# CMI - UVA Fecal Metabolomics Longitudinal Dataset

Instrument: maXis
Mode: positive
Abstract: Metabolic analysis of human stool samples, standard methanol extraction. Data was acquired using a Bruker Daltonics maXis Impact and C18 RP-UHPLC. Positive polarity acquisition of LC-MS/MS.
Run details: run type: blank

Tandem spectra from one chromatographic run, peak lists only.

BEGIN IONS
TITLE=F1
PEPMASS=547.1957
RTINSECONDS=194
337.105 100
338.111 18
233.080 14
105.033 11
131.000 10
98.981 8
258.846 7
348.011 7
536.975 6
219.046 6
END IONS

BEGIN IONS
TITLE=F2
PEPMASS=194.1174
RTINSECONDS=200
194.116 100
105.034 29
135.044 17
79.055 16
192.104 15
132.999 14
107.934 14
174.978 12
150.983 11
82.979 11
END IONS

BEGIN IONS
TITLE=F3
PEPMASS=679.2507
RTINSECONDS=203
365.138 100
337.108 34
267.058 13
338.113 12
556.942 9
252.824 9
366.162 8
433.496 8
462.953 7
366.137 7
END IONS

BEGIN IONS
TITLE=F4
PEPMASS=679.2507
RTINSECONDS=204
365.138 100
337.102 75
366.141 42
338.110 13
544.446 13
380.833 13
455.503 12
554.968 12
233.011 11
625.953 11
END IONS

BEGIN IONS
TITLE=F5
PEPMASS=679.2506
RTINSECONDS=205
365.136 100
337.108 49
366.143 39
338.105 16
367.159 10
330.904 9
312.081 8
354.311 8
570.953 8
495.038 8
END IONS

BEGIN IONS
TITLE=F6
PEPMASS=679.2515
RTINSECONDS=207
365.138 100
337.105 50
366.138 31
338.110 26
321.074 13
209.084 10
367.131 10
305.027 10
593.039 10
473.539 8
END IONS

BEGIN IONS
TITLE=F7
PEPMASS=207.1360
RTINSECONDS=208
207.137 100
105.033 16
202.057 9
186.787 9
149.128 8
196.048 7
121.968 7
192.065 7
146.996 7
181.022 7
END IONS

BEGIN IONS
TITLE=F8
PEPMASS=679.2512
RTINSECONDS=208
337.107 100
365.135 94
366.139 19
338.111 19
596.513 11
302.950 11
358.004 10
295.073 10
105.033 9
182.955 9
END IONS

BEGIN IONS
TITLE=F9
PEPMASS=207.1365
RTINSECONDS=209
207.135 100
105.034 19
131.002 14
84.959 10
184.995 8
149.012 7
166.970 7
169.041 6
189.054 6
128.981 6
END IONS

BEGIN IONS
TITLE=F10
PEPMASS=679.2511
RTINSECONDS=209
365.137 100
337.104 80
562.118 10
585.538 10
160.990 8
337.141 8
255.101 8
366.139 8
179.001 8
342.988 8
END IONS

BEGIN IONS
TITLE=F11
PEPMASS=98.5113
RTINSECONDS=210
87.003 100
96.008 50
77.996 32
86.010 13
97.011 12
95.033 10
END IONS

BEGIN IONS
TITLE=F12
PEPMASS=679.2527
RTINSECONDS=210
365.137 100
337.105 61
86.097 16
338.113 12
366.137 11
273.061 10
333.994 10
546.027 10
534.927 9
412.765 9
END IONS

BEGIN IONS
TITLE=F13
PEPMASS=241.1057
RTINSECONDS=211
241.106 100
105.032 55
97.966 16
131.005 15
95.088 14
184.004 14
84.963 12
136.111 12
141.959 12
172.982 12
END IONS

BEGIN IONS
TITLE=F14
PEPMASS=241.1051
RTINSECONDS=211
241.105 100
105.033 11
164.080 6
204.053 4
106.037 4
139.000 4
172.988 3
99.048 3
185.984 3
150.056 3
END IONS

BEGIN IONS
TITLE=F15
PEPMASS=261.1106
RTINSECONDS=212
168.976 100
255.048 95
149.011 80
166.974 74
204.004 72
152.019 71
203.062 66
169.008 56
95.082 54
164.979 52
END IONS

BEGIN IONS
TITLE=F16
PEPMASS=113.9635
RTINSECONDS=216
113.965 100
81.015 21
100.944 16
90.947 14
96.042 11
END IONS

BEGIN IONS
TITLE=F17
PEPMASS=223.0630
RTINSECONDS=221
105.036 100
209.012 58
207.029 37
215.029 32
87.043 24
175.975 24
197.011 23
223.062 23
135.028 22
91.052 22
END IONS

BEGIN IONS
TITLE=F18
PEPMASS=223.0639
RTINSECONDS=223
223.062 100
209.014 83
207.031 83
105.034 81
191.003 68
151.027 26
210.015 21
131.003 17
192.998 16
212.010 13
END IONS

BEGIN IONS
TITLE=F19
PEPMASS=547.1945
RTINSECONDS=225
337.106 100
338.110 29
526.501 14
320.999 8
173.081 7
362.943 6
234.918 6
253.770 6
468.999 6
216.927 6
END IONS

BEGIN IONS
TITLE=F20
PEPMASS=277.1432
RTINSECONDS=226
277.144 100
105.032 21
115.006 15
235.099 15
149.092 10
198.993 10
203.039 10
98.978 10
239.009 9
149.062 9
END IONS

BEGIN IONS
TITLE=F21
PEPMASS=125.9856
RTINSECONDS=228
84.959 100
84.050 18
119.000 13
107.064 13
81.070 12
110.063 10
115.008 7
97.989 5
END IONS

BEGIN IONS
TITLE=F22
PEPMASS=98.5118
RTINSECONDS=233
87.004 100
96.009 28
77.997 14
85.022 13
80.974 10
END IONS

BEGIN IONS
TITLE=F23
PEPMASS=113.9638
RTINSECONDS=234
113.962 100
79.017 63
110.979 49
100.927 26
104.032 16
END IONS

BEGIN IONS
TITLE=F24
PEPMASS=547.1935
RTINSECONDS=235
337.107 100
338.110 38
233.080 10
234.083 9
458.982 6
80.948 6
519.511 6
228.913 6
423.033 6
503.184 6
END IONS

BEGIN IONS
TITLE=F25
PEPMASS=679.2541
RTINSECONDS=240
365.140 100
337.104 41
366.147 27
105.033 12
605.185 8
439.919 7
433.255 7
524.738 7
149.061 6
580.295 6
END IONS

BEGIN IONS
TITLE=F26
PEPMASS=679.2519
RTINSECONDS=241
365.135 100
337.106 80
366.145 13
472.099 7
608.787 7
337.060 7
75.035 6
485.879 6
125.057 6
205.009 6
END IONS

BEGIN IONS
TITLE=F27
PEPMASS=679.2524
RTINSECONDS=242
365.134 100
337.109 70
366.134 35
365.081 16
374.964 13
412.872 13
585.536 12
652.051 12
81.029 11
381.023 10
END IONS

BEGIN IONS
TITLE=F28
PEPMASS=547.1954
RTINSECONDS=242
337.108 100
407.062 26
526.503 21
338.108 20
215.020 10
270.071 10
175.024 10
340.002 10
465.951 9
276.931 9
END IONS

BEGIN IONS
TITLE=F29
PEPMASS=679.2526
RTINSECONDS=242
365.138 100
337.104 67
338.107 30
366.142 20
160.991 10
407.030 8
376.965 8
498.999 7
366.938 7
459.053 7
END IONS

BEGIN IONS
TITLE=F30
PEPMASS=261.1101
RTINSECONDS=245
224.049 100
182.974 66
131.000 62
186.046 61
179.997 56
132.004 55
208.980 52
225.039 52
201.124 50
100.991 48
END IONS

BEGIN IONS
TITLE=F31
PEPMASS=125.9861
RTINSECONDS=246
84.960 100
115.927 15
84.078 12
113.028 10
116.105 7
END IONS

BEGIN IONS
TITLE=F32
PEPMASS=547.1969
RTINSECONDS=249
337.108 100
233.084 33
338.108 21
291.082 13
115.960 11
373.004 11
473.102 11
452.937 10
407.060 9
160.989 9
END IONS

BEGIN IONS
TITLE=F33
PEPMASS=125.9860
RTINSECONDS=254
84.959 100
82.063 22
92.021 12
104.035 11
109.026 11
102.968 7
END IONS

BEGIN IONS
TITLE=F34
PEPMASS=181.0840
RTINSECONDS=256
181.081 100
159.968 45
105.035 29
97.969 21
131.005 18
165.009 18
114.049 17
171.003 16
131.973 15
118.914 14
END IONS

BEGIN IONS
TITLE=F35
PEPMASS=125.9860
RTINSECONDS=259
84.958 100
84.044 24
101.038 22
101.021 17
98.981 10
116.975 10
END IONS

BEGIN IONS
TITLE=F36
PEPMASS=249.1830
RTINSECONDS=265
249.184 100
109.067 19
236.940 18
157.010 17
179.067 14
84.045 13
97.068 13
146.973 13
84.959 13
139.008 12
END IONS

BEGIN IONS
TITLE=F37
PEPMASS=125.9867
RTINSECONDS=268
84.959 100
102.989 19
125.984 19
80.046 14
120.981 11
108.916 9
END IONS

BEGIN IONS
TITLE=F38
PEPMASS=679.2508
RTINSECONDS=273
365.137 100
337.106 57
366.145 16
197.018 14
209.080 11
367.147 11
244.895 9
566.524 9
210.914 9
590.481 9
END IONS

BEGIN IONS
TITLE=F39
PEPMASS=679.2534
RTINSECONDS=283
365.141 100
337.099 28
338.109 19
243.038 11
637.547 9
366.136 9
116.002 9
300.262 8
412.143 8
339.087 8
END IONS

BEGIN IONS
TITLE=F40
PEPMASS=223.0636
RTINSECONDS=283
105.034 100
223.063 93
209.015 71
186.026 57
207.033 40
208.031 35
141.003 33
189.907 31
201.120 31
93.071 30
END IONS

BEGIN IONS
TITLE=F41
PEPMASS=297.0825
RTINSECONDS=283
197.185 100
267.012 91
225.045 89
83.084 77
226.029 74
268.990 72
207.038 70
152.961 68
143.111 67
228.006 67
END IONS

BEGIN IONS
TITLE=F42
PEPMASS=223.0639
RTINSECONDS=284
105.033 100
223.064 64
155.022 21
191.007 18
207.032 18
132.057 16
119.053 15
189.047 14
106.041 13
109.068 13
END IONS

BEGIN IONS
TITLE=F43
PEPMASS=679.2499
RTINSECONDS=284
365.135 100
337.098 36
366.143 28
338.109 12
204.970 9
233.125 8
496.290 8
149.057 7
421.159 7
309.186 7
END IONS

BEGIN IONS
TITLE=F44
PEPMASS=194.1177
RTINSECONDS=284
194.119 100
135.048 21
121.068 18
155.126 16
140.037 15
114.958 15
105.069 14
168.090 14
166.087 14
167.066 14
END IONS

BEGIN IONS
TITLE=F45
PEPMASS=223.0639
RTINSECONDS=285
105.032 100
223.064 73
163.030 38
192.006 33
209.105 32
183.017 31
207.023 30
86.973 28
156.998 27
177.957 27
END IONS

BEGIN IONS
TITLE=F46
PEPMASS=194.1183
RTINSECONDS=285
194.120 100
135.046 43
107.051 22
168.071 16
86.953 12
145.051 12
183.013 12
178.991 11
167.022 10
171.011 10
END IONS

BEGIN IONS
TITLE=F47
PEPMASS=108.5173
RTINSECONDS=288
87.004 100
96.008 38
77.998 24
95.012 15
85.015 8
86.007 8
88.004 8
95.047 7
98.912 7
91.056 6
END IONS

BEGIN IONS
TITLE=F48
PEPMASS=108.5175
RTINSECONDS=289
87.005 100
96.013 42
86.006 35
105.040 25
79.056 20
95.109 20
87.025 16
105.016 16
90.903 15
77.995 7
END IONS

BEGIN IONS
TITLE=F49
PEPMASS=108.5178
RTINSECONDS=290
87.002 100
96.009 23
77.996 16
105.014 15
82.994 14
END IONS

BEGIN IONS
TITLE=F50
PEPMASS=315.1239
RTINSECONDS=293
149.060 100
105.034 31
150.064 13
149.018 7
181.161 4
275.085 4
151.066 4
220.894 3
95.051 3
156.948 3
END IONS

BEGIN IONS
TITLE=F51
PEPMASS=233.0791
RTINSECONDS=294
233.081 100
179.000 30
131.006 18
224.989 18
174.022 14
221.050 13
179.117 13
167.965 12
189.121 12
226.891 11
END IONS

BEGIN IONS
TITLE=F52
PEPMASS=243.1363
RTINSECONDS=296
243.137 100
232.972 16
223.042 15
231.127 15
159.969 14
197.044 14
115.956 13
232.088 13
175.065 12
222.984 12
END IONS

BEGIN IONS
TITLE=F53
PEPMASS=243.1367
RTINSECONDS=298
243.139 100
166.012 8
141.954 7
178.997 7
107.086 7
122.978 7
211.937 7
117.935 7
214.061 6
154.970 6
END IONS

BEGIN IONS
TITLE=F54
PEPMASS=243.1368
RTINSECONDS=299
243.137 100
132.973 14
211.020 14
184.957 13
172.901 10
123.114 10
190.059 10
233.032 10
111.114 9
193.111 9
END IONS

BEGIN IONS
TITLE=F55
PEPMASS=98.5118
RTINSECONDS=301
87.003 100
96.011 33
82.996 25
85.022 20
88.004 18
79.984 17
77.998 13
96.110 10
END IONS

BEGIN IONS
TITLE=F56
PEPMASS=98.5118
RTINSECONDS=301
87.004 100
96.007 55
77.999 44
95.021 21
88.023 13
82.063 6
97.007 6
END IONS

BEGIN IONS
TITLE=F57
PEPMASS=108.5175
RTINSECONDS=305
87.003 100
105.014 34
96.009 23
82.996 20
95.009 18
77.996 15
86.009 13
92.944 10
81.070 9
105.038 8
END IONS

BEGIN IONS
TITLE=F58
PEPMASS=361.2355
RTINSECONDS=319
361.240 100
163.075 45
241.085 10
327.269 9
343.153 9
145.068 9
141.002 8
249.961 7
133.974 7
105.024 7
END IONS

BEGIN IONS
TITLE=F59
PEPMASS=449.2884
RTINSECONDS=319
449.287 100
407.053 6
186.091 5
199.097 4
352.087 3
123.042 3
148.122 3
156.074 3
171.063 3
262.891 3
END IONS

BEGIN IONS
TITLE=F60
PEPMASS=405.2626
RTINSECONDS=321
405.262 100
178.998 12
234.046 10
149.055 9
345.010 8
233.076 8
171.064 7
163.103 7
352.940 7
132.885 6
END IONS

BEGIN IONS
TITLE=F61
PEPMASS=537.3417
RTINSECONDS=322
537.344 100
337.117 11
371.428 11
215.021 9
102.013 8
228.996 8
184.017 8
462.995 8
186.085 8
227.104 7
END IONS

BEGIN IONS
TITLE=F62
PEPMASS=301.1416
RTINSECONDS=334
301.144 100
149.063 11
153.021 9
136.956 8
259.107 8
158.927 7
254.940 7
112.999 7
123.081 7
271.082 7
END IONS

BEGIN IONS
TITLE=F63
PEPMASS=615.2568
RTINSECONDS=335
337.106 100
338.111 23
339.109 11
102.068 5
228.929 5
415.090 4
613.320 4
105.032 4
113.000 4
225.061 4
END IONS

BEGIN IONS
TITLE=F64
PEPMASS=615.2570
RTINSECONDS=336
337.108 100
338.107 30
337.058 12
545.053 11
233.971 7
298.989 7
348.046 7
186.969 6
285.070 6
355.282 6
END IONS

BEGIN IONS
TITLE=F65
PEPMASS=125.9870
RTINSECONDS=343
84.960 100
103.027 24
108.950 17
116.970 13
120.957 8
113.059 6
END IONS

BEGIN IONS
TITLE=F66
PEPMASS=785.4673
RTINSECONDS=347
785.469 100
781.427 11
454.009 8
420.442 8
690.909 8
447.219 7
271.117 7
84.959 7
233.191 6
408.069 6
END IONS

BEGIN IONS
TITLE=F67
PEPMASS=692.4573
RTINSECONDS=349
692.462 100
233.191 20
647.439 17
379.235 16
337.098 13
194.903 12
372.939 12
488.330 12
259.199 11
355.217 11
END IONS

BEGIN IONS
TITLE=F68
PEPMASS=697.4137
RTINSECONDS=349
697.413 100
337.119 7
227.090 7
439.002 7
585.298 6
333.025 6
123.035 5
179.002 5
133.089 5
170.906 5
END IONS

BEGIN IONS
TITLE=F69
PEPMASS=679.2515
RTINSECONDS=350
365.136 100
337.111 76
638.347 15
545.006 14
656.994 13
89.059 13
485.072 11
503.893 11
197.119 10
262.853 10
END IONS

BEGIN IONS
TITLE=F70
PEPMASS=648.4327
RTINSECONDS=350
337.106 100
648.436 47
338.115 11
249.135 11
161.088 8
603.400 7
121.062 6
321.236 6
573.492 6
105.030 6
END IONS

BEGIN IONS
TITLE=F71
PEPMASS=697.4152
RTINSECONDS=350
697.418 100
694.463 14
249.000 11
397.235 9
488.020 9
130.073 8
529.852 8
616.284 8
680.315 8
337.120 8
END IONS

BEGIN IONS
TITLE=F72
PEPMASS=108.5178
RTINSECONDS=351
96.009 100
87.004 81
82.997 31
95.011 18
86.008 16
98.013 16
81.069 10
END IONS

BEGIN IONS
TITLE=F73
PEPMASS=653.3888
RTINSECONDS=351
337.107 100
653.387 83
338.110 22
339.117 11
528.889 5
303.015 4
651.450 4
199.094 4
275.181 4
419.186 4
END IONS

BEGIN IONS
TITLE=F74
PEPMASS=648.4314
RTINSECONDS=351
337.108 100
648.433 23
338.115 20
337.061 7
276.830 6
324.017 6
363.968 6
277.219 6
170.032 5
213.985 5
END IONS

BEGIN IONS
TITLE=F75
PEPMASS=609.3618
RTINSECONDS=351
609.364 100
337.102 10
197.011 6
199.042 6
319.925 6
422.054 6
289.095 5
139.074 5
261.062 5
259.003 5
END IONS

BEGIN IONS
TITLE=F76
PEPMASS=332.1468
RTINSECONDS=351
149.062 100
150.065 28
212.913 14
289.005 12
277.213 12
125.058 11
105.032 11
178.055 11
200.980 10
309.143 10
END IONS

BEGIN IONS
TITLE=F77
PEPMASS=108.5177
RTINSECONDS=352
87.004 100
96.009 48
97.027 31
88.004 29
82.924 21
86.005 18
97.955 13
106.015 13
END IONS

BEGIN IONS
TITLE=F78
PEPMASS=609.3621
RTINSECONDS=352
609.359 100
337.149 7
606.414 6
241.026 6
297.104 6
134.025 5
184.103 5
542.618 5
173.012 5
299.090 5
END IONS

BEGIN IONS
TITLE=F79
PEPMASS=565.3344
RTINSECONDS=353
565.336 100
214.078 6
337.110 6
251.137 5
140.045 5
186.854 4
319.093 4
197.078 4
262.887 4
524.096 4
END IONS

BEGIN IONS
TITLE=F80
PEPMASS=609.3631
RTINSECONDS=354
609.360 100
476.380 10
169.019 8
82.943 8
132.099 8
538.015 7
288.144 7
234.067 7
297.158 7
242.858 6
END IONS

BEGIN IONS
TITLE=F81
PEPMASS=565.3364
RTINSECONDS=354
565.335 100
337.100 13
282.286 6
85.053 5
280.938 5
562.382 5
168.984 4
351.659 4
455.220 4
486.988 4
END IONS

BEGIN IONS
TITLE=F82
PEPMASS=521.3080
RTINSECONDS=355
521.312 100
212.007 15
225.018 12
112.923 9
400.448 9
207.036 9
299.064 9
397.223 9
193.021 8
409.185 8
END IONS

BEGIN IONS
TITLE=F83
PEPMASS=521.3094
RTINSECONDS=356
521.309 100
337.106 11
518.954 11
155.030 10
412.899 10
197.012 9
441.769 9
170.056 9
133.873 7
243.084 7
END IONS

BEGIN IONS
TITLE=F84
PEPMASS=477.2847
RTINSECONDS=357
477.280 100
373.091 13
130.886 10
417.077 10
233.940 9
412.881 9
348.085 9
99.984 8
139.070 8
227.093 8
END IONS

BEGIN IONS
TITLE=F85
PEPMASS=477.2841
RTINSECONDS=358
477.284 100
149.057 16
263.918 11
111.046 10
370.799 10
219.046 10
271.080 9
112.989 9
182.956 9
132.005 8
END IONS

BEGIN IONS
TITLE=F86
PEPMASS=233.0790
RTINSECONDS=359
233.083 100
227.991 18
140.995 17
215.020 17
149.056 15
167.949 15
193.962 15
105.030 14
159.007 14
169.950 14
END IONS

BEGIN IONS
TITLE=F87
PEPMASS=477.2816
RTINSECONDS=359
477.285 100
173.080 21
97.994 18
352.910 17
290.936 16
237.952 16
125.026 15
182.997 15
283.116 15
201.019 15
END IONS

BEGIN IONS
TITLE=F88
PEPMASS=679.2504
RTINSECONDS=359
365.137 100
366.144 18
123.078 17
642.087 16
276.854 13
242.014 13
298.865 13
337.099 12
191.037 11
320.947 10
END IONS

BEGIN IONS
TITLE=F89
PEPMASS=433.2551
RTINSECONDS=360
433.260 100
375.266 15
203.062 9
283.879 9
316.946 9
193.084 8
347.003 8
373.221 8
408.996 8
132.884 8
END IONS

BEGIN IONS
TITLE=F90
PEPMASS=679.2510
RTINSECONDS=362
365.137 100
337.103 73
366.141 31
365.104 18
187.025 14
387.925 14
238.934 13
294.779 13
507.069 13
273.819 13
END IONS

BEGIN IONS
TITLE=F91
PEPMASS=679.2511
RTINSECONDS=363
365.137 100
337.101 57
338.114 21
465.311 16
197.008 16
655.338 15
339.112 14
585.111 14
598.848 14
95.007 12
END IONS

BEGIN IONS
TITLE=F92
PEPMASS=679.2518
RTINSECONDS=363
365.140 100
337.104 65
366.138 19
240.042 11
338.110 11
401.670 11
466.007 10
286.939 9
397.799 9
331.778 9
END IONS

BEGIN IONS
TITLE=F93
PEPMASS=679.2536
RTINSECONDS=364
365.134 100
337.109 67
366.136 27
80.947 22
338.107 19
467.200 10
502.779 9
413.144 8
240.972 8
164.972 8
END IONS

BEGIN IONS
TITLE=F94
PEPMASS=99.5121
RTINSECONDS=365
96.009 100
97.011 99
98.008 64
87.003 54
88.023 32
88.003 29
79.993 16
END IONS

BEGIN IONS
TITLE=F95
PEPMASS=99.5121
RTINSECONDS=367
97.009 100
98.007 38
87.004 29
96.010 25
82.998 16
88.032 14
88.006 14
82.072 11
83.995 11
END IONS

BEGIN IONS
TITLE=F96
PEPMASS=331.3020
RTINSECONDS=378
149.060 100
105.035 15
130.049 14
75.031 10
77.005 9
89.059 8
131.091 8
157.018 8
238.985 8
101.048 7
END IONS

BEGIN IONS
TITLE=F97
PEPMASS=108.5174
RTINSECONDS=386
87.003 100
96.010 50
94.030 21
106.014 20
97.011 19
84.002 18
81.066 5
END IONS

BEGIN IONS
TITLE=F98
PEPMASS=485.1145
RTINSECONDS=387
485.116 100
103.013 7
221.078 7
209.084 7
131.069 7
197.014 7
223.029 6
256.915 6
188.929 6
236.990 6
END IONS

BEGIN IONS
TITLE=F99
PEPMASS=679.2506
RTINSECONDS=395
365.142 100
337.106 68
80.946 18
388.985 16
267.053 14
361.963 13
81.035 13
181.115 13
359.845 12
498.697 12
END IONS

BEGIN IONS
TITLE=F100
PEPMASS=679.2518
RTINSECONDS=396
337.105 100
365.138 83
366.153 43
365.188 26
160.126 23
338.103 18
637.230 16
140.078 14
219.073 14
253.082 13
END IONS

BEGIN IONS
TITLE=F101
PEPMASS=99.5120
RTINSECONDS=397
97.009 100
79.000 39
88.005 33
89.003 18
87.988 13
76.019 10
76.928 8
97.064 8
96.005 8
90.946 7
END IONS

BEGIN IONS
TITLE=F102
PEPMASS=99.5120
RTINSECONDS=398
88.004 100
97.008 73
98.005 24
78.998 18
87.009 13
88.054 9
97.026 9
96.977 8
97.078 4
END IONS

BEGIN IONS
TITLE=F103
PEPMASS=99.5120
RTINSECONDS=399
97.009 100
88.003 40
98.008 36
89.002 13
84.994 6
76.934 4
END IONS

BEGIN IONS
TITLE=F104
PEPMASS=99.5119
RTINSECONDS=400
97.010 100
88.005 53
98.006 35
78.997 23
96.005 15
87.005 15
79.018 14
92.948 9
END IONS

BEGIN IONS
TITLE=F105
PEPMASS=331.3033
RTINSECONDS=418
149.059 100
331.306 44
308.904 27
314.299 21
131.088 17
202.882 17
244.078 16
181.095 15
313.288 15
329.164 15
END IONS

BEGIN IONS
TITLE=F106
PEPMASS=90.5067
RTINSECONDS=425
88.002 100
89.003 22
87.007 16
79.999 13
END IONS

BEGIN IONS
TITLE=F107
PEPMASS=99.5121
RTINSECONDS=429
97.009 100
88.005 44
98.007 20
78.997 13
89.003 12
79.996 11
92.948 4
87.984 4
97.032 4
97.951 3
END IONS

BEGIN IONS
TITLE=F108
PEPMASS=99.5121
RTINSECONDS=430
97.010 100
88.004 38
98.006 34
89.002 10
79.016 7
83.996 6
78.999 6
97.093 5
85.063 4
90.947 3
END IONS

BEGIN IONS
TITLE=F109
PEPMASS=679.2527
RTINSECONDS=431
337.111 100
365.140 76
529.382 19
643.477 18
242.284 15
401.207 14
166.838 13
338.108 13
430.986 13
200.128 13
END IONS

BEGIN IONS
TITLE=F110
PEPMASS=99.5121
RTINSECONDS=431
97.009 100
88.003 35
89.002 26
98.006 14
78.997 6
77.997 4
87.972 3
90.002 3
79.052 3
END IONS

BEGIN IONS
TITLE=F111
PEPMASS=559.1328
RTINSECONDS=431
559.131 100
267.997 9
355.069 7
227.037 7
225.069 6
227.094 6
515.357 5
291.190 5
429.760 5
116.968 4
END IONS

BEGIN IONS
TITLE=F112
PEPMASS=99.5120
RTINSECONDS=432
97.010 100
88.004 33
89.000 13
78.999 12
98.003 12
93.003 4
94.940 4
83.938 2
END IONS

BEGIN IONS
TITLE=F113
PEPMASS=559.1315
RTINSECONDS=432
559.133 100
356.075 7
357.068 4
224.064 4
226.040 4
337.099 3
287.008 3
192.997 2
373.093 2
299.062 2
END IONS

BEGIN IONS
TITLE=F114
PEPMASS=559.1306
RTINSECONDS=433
559.130 100
373.096 6
301.060 5
357.070 5
358.065 4
225.066 4
225.046 3
268.994 3
209.027 3
478.427 2
END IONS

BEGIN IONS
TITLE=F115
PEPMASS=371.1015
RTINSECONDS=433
285.014 100
355.068 75
331.301 51
267.996 35
356.073 32
357.072 29
283.040 26
303.015 24
299.067 24
268.977 22
END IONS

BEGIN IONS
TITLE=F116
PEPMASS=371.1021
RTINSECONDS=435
355.072 100
285.011 90
331.304 84
266.998 46
286.010 42
313.293 41
91.057 34
356.073 30
357.069 26
349.318 20
END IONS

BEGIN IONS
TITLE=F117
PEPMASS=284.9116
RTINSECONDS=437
279.904 100
192.874 84
261.892 60
251.914 38
262.895 36
235.905 34
211.884 33
228.897 32
115.968 31
210.887 30
END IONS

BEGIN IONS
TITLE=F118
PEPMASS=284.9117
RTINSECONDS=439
192.871 100
243.885 67
245.882 62
251.911 60
263.897 59
279.903 59
233.898 58
109.104 50
83.082 49
102.950 48
END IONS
